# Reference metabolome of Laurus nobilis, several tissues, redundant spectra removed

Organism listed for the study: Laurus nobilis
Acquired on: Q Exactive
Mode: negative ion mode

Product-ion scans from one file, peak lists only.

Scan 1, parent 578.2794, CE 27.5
-----
	59.0139:25
	61.9884:1000
-----

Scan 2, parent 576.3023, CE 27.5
-----
	61.9883:1000
	80.9652:26
-----

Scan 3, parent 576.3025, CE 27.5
-----
	61.9883:1000
-----

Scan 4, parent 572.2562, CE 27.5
-----
	61.9883:1000
	155.1079:25
-----

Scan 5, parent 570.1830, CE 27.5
-----
	61.9883:1000
-----

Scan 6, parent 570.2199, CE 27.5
-----
	61.9883:1000
-----

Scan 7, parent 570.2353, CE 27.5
-----
	59.0139:82
	61.9883:1000
-----

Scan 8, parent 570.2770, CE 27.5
-----
	61.9883:1000
-----

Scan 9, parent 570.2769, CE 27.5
-----
	59.0138:26
	61.9883:1000
	155.1078:22
-----

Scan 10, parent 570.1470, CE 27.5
-----
	61.9883:1000
-----

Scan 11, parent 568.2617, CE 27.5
-----
	59.0139:20
	61.9883:1000
-----

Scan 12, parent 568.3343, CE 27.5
-----
	59.0139:28
	61.9883:1000
	80.9652:28
-----

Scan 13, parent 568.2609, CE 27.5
-----
	61.9883:1000
-----

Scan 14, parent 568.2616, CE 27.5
-----
	61.9884:1000
	150.0324:41
	165.0557:33
	521.2035:32
-----

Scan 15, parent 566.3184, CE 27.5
-----
	61.9884:1000
-----

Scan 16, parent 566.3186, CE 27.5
-----
	61.9883:1000
-----

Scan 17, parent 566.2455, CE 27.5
-----
	61.9883:1000
-----

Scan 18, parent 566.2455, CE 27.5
-----
	61.9883:1000
-----

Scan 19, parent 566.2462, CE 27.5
-----
	61.9883:1000
	116.9287:119
	117.9288:56
-----

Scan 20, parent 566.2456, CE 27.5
-----
	61.9883:1000
-----

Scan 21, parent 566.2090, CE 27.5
-----
	61.9883:1000
-----

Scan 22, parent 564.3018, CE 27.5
-----
	61.9883:1000
-----

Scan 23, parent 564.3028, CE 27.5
-----
	61.9884:1000
-----

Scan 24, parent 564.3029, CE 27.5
-----
	61.9884:1000
-----

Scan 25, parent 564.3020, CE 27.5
-----
	59.0138:24
	61.9883:1000
-----

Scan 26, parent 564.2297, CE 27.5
-----
	61.9883:1000
-----

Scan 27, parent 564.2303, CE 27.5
-----
	61.9883:1000
-----

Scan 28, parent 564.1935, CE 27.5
-----
	59.0139:21
	61.9883:1000
-----

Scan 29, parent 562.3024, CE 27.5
-----
	59.0138:75
	61.9883:1000
-----

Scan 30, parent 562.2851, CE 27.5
-----
	61.9883:1000
-----

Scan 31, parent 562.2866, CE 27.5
-----
	61.9883:1000
-----

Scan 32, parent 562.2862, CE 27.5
-----
	61.9883:1000
-----

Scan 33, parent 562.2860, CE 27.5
-----
	61.9883:1000
-----

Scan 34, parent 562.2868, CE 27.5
-----
	61.9883:1000
-----

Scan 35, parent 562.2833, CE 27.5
-----
	59.0137:37
	61.9883:1000
-----

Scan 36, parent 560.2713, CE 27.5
-----
	59.0138:22
	61.9883:1000
-----

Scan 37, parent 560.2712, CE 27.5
-----
	59.0138:23
	61.9883:1000
-----

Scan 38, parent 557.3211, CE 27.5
-----
	61.9883:1000
-----

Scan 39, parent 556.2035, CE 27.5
-----
	61.9883:1000
-----

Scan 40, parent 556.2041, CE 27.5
-----
	61.9883:1000
-----

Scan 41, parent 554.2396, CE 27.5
-----
	59.0138:56
	61.9883:1000
-----

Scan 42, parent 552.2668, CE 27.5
-----
	59.0139:40
	61.9884:1000
-----

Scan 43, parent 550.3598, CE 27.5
-----
	59.0138:60
	61.9883:1000
-----

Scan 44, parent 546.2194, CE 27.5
-----
	61.9883:1000
-----

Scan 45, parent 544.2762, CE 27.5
-----
	59.0139:75
	61.9883:1000
-----

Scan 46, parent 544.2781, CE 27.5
-----
	61.9883:1000
-----

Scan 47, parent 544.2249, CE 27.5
-----
	61.9883:1000
	74.9910:22
-----

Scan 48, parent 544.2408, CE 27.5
-----
	61.9884:1000
-----

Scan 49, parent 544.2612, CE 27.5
-----
	59.0139:22
	61.9883:1000
-----

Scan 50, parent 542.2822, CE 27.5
-----
	59.0138:100
	61.9884:1000
-----

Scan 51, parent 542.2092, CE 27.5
-----
	61.9883:1000
-----

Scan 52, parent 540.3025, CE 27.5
-----
	59.0139:20
	61.9884:1000
-----

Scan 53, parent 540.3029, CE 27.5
-----
	61.9884:1000
-----

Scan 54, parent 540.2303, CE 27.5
-----
	61.9883:1000
-----

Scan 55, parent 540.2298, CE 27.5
-----
	61.9883:1000
-----

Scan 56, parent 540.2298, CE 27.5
-----
	61.9883:1000
-----

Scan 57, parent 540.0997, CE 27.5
-----
	61.9884:1000
	243.0299:93
	257.0459:34
	271.0247:96
	285.0404:65
	299.0192:34
	300.0278:25
	314.0436:175
	315.0492:56
	477.1040:467
	478.1074:51
-----

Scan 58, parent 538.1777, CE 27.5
-----
	61.9883:1000
	479.2133:33
-----

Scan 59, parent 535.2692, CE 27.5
-----
	59.0139:1000
	61.9884:209
-----

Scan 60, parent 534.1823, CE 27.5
-----
	59.0138:47
	61.9884:60
	71.0139:30
	101.0245:24
	136.0529:70
	163.0402:45
	166.0509:1000
	167.0541:37
	178.0637:76
	193.0378:28
	208.0614:53
	342.0987:28
	357.1213:66
	372.1452:312
	373.1497:29
-----
